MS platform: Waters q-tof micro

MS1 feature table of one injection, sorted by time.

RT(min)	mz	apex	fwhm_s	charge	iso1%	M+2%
5.00	784.563	1.5e3	2	-	-	-
5.01	809.651	7.6e3	7	1	60	-
5.01	773.603	5.3e3	4	-	-	-
5.01	806.573	4.3e3	3	-	-	-
5.01	729.555	1.4e3	2	-	-	-
5.01	800.546	5.6e3	3	-	-	-
5.01	840.567	3.6e3	8	1	57	-
5.01	756.556	3.3e3	2	-	-	-
5.01	637.557	2.9e3	4	-	-	-
5.01	802.560	2.4e3	2	-	-	-
5.02	850.626	6.5e3	3	-	-	-
5.02	740.567	4.2e3	2	-	-	-
5.03	512.315	1.1e4	3	1	31	6
5.03	389.305	7.5e3	3	1	34	-
5.03	789.632	1.4e3	2	-	-	-
5.04	364.262	1.1e4	3	1	19	-
5.04	562.519	3.9e3	2	-	-	-
5.04	850.570	3.2e3	5	-	-	-
5.04	522.525	2.2e3	3	-	-	-
5.04	851.634	3.7e3	4	-	-	-
5.04	850.652	3.1e3	3	-	-	-
5.04	799.610	2.0e3	1	-	-	-
5.05	805.591	1.5e3	2	-	-	-
5.05	777.552	4.8e3	1	-	-	-
5.05	784.573	2.5e3	1	-	-	-
5.05	630.550	1.4e3	4	-	-	-
5.05	841.642	6.7e3	4	-	-	-
5.05	810.686	2.1e3	3	-	-	-
5.05	876.637	1.7e3	3	-	-	-
5.05	785.613	1.5e3	3	-	-	-
5.05	785.658	1.4e3	2	-	-	-
5.06	851.654	1.7e3	2	-	-	-
5.06	811.671	3.8e3	3	-	-	-
5.06	714.546	1.8e3	2	-	-	-
5.06	804.559	1.5e3	2	-	-	-
5.06	860.616	9.1e3	3	1	58	22
5.06	741.568	3.9e3	1	-	-	-
5.06	764.546	2.2e3	2	-	-	-
5.06	842.645	1.5e3	3	-	-	-
5.06	715.554	1.4e3	7	-	-	-
5.06	579.531	1.4e3	2	-	-	-
5.07	798.583	4.1e3	3	-	-	-
5.07	804.617	2.9e3	2	-	-	-
5.07	876.598	2.1e3	2	1	68	-
5.07	816.553	2.0e3	3	-	-	-
5.07	585.528	1.8e3	3	-	-	-
5.07	338.343	1.5e3	4	-	-	-
5.07	767.554	8.3e3	2	-	-	-
5.07	746.538	5.5e3	1	-	-	-
5.07	817.585	1.5e3	3	-	-	-
5.08	842.580	2.3e3	4	1	41	-
5.08	836.543	1.9e3	3	-	-	-
5.08	804.642	1.9e3	2	-	-	-
5.08	839.550	1.7e3	6	-	-	-
5.08	821.594	1.0e4	3	-	-	-
5.08	813.545	2.8e3	5	1	76	-
5.08	767.591	1.9e3	3	-	-	-
5.08	805.597	1.9e3	2	-	-	-
5.08	847.607	1.8e3	2	-	-	-
5.09	864.572	2.2e3	2	-	-	-
5.09	759.576	1.6e3	2	-	-	-
5.09	795.597	5.9e3	2	-	-	-
5.09	788.542	2.6e3	3	-	-	-
5.09	848.652	7.0e3	3	1	50	-
5.09	781.593	5.6e3	4	-	-	-
5.09	846.606	3.3e3	3	-	-	-
5.10	706.542	2.9e3	3	1	47	-
5.10	814.555	2.9e3	1	-	-	-
5.10	888.650	6.8e3	3	1	73	-
5.10	837.569	2.6e3	3	-	-	-
5.10	844.619	4.7e3	3	1	56	-
5.10	1142.883	1.5e3	1	-	-	-
5.11	750.615	1.1e4	4	-	-	-
5.11	764.557	3.4e3	3	1	67	-
5.11	837.580	2.7e3	4	-	-	-
5.11	804.650	1.9e3	2	-	-	-
5.11	860.593	1.5e3	1	-	-	-
5.11	590.490	1.9e3	5	1	32	-
5.11	747.115	3.0e3	4	-	-	-
5.12	818.602	8.5e3	3	1	56	-
5.12	747.261	2.2e3	4	2	77	-
5.12	1142.388	2.1e3	3	-	-	-
5.12	613.555	1.6e3	3	1	49	-
5.12	776.551	3.8e3	3	1	65	-
5.12	1126.043	2.7e3	3	1	78	-
5.12	747.412	1.9e3	3	1	74	-
5.12	1141.385	1.7e3	4	-	-	-
5.12	1129.869	1.4e3	4	-	-	-
5.12	810.639	5.7e3	3	-	-	-
5.12	1129.387	3.2e3	3	1	21	-
5.12	821.616	2.1e3	1	-	-	-
5.12	777.553	1.9e3	3	-	-	-
5.13	574.518	1.1e4	3	1	38	10
5.13	721.232	1.9e3	1	2	79	-
5.13	654.555	1.5e3	3	-	-	-
5.13	759.554	5.4e3	2	-	-	-
5.13	516.514	4.8e3	3	1	39	-
5.13	721.090	1.9e3	2	-	-	-
5.13	747.905	1.5e3	3	-	-	-
5.14	811.646	3.4e3	4	-	-	-
5.14	1128.383	3.1e3	3	2	124	-
5.14	812.543	2.0e3	2	-	-	-
5.14	816.558	8.6e3	4	1	47	-
5.14	653.550	4.2e3	3	-	-	-
5.14	540.534	3.7e3	3	1	33	-
5.14	1115.374	1.9e3	3	2	140	-
5.14	721.519	2.0e3	3	-	-	-
5.15	862.633	5.6e3	3	1	58	-
5.15	1141.897	3.1e3	3	-	-	-
5.15	719.545	3.0e3	2	-	-	-
5.15	756.554	1.9e3	1	-	-	-
5.15	886.632	2.1e3	2	-	-	-
5.15	1141.883	1.8e3	2	1	64	-
5.15	747.531	1.6e3	4	-	-	-
5.15	393.284	1.4e3	2	-	-	-
5.16	785.570	6.3e3	3	-	-	-
5.16	810.576	4.0e3	4	-	-	-
5.16	914.661	1.5e3	3	1	71	-
5.16	764.558	1.6e3	2	1	63	-
5.16	804.590	1.2e4	3	1	52	21
5.17	617.542	1.8e3	1	-	-	-
5.17	860.613	1.2e4	3	1	65	-
5.17	719.555	3.9e3	3	-	-	-
5.17	892.667	2.3e3	4	1	42	-
5.17	785.636	2.0e3	1	-	-	-
5.17	637.559	4.5e3	2	1	46	-
5.17	876.589	2.8e3	2	1	52	-
5.17	510.298	2.1e3	2	-	-	-
5.18	800.551	1.1e4	2	1	52	-
5.18	660.556	9.1e3	3	1	45	-
5.18	808.587	5.7e3	4	1	48	-
5.18	811.672	2.7e3	3	-	-	-
5.18	643.531	2.3e3	3	1	49	-
5.18	392.292	7.6e3	3	1	31	-
5.18	611.541	6.4e3	6	1	43	-
5.18	634.540	6.1e3	3	1	39	16
5.18	484.283	3.9e3	3	-	-	-
5.18	361.274	3.4e3	2	1	28	-
5.18	686.571	3.1e3	3	1	44	25
5.18	665.511	2.2e3	2	-	-	-
5.18	639.495	1.8e3	3	-	-	-
5.20	756.570	3.2e3	2	1	22	-
5.20	862.613	1.9e3	2	-	-	-
5.20	655.587	1.4e3	2	-	-	-
5.20	837.637	1.4e3	2	-	-	-
5.20	810.590	3.7e3	3	-	-	-
5.20	762.526	3.1e3	5	-	-	-
5.20	681.487	1.4e3	5	-	-	-
5.20	818.577	4.7e3	5	-	-	-
5.21	390.276	6.3e3	3	-	-	-
5.21	850.574	2.8e3	1	-	-	-
5.21	823.594	2.1e3	1	-	-	-
5.21	841.570	1.8e3	4	-	-	-
5.21	816.568	2.8e3	3	1	33	-
5.21	558.511	2.4e3	3	1	48	-
5.21	731.566	1.9e3	3	-	-	-
5.21	565.519	1.8e3	1	-	-	-
5.21	849.617	1.5e3	2	-	-	-
5.22	364.261	9.9e3	3	1	19	-
5.22	750.540	5.5e3	6	-	-	-
5.22	523.472	5.2e3	3	1	41	-
5.22	698.509	3.1e3	3	1	50	-
5.22	838.548	2.3e3	3	-	-	-
5.22	587.539	2.0e3	5	-	-	-
5.22	462.298	6.7e3	3	1	24	7
5.22	850.568	2.2e3	2	-	-	-
5.22	665.457	1.4e3	7	-	-	-
5.23	810.630	1.1e4	2	-	-	-
5.23	820.619	7.4e3	3	1	44	-
5.23	563.464	4.0e3	3	1	56	-
5.23	849.647	1.6e3	1	-	-	-
5.23	553.530	1.5e3	2	-	-	-
5.23	591.533	8.8e3	3	1	47	14
5.23	755.546	7.0e3	2	-	-	-
5.23	285.242	5.1e3	3	-	-	-
5.23	747.509	1.9e3	3	-	-	-
5.23	740.492	2.8e3	3	-	-	-
5.23	842.603	1.8e3	2	-	-	-
5.23	721.503	1.7e3	3	-	-	-
5.23	665.503	1.5e3	1	-	-	-
5.24	852.647	1.1e4	4	1	54	16
5.24	765.605	1.7e3	2	-	-	-
5.24	612.536	1.5e3	2	-	-	-
5.24	719.540	1.5e3	2	-	-	-
5.24	339.290	1.1e4	4	1	22	-
5.24	846.600	5.1e3	3	1	60	54
5.24	567.497	3.2e3	3	1	37	-
5.24	747.518	1.6e3	1	1	48	-
5.24	605.453	8.5e3	2	1	45	-
5.24	575.506	7.3e3	4	1	46	17
5.24	751.543	2.9e3	4	-	-	-
5.24	718.569	2.3e3	2	-	-	-
5.24	812.534	2.0e3	4	-	-	-
5.25	610.541	1.2e4	4	-	-	-
5.25	524.540	6.8e3	2	1	32	-
5.25	838.558	2.8e3	2	-	-	-
5.25	708.511	2.8e3	2	-	-	-
5.25	546.525	1.4e3	2	-	-	-
5.25	631.470	6.9e3	2	1	36	16
5.25	818.593	4.2e3	1	-	-	-
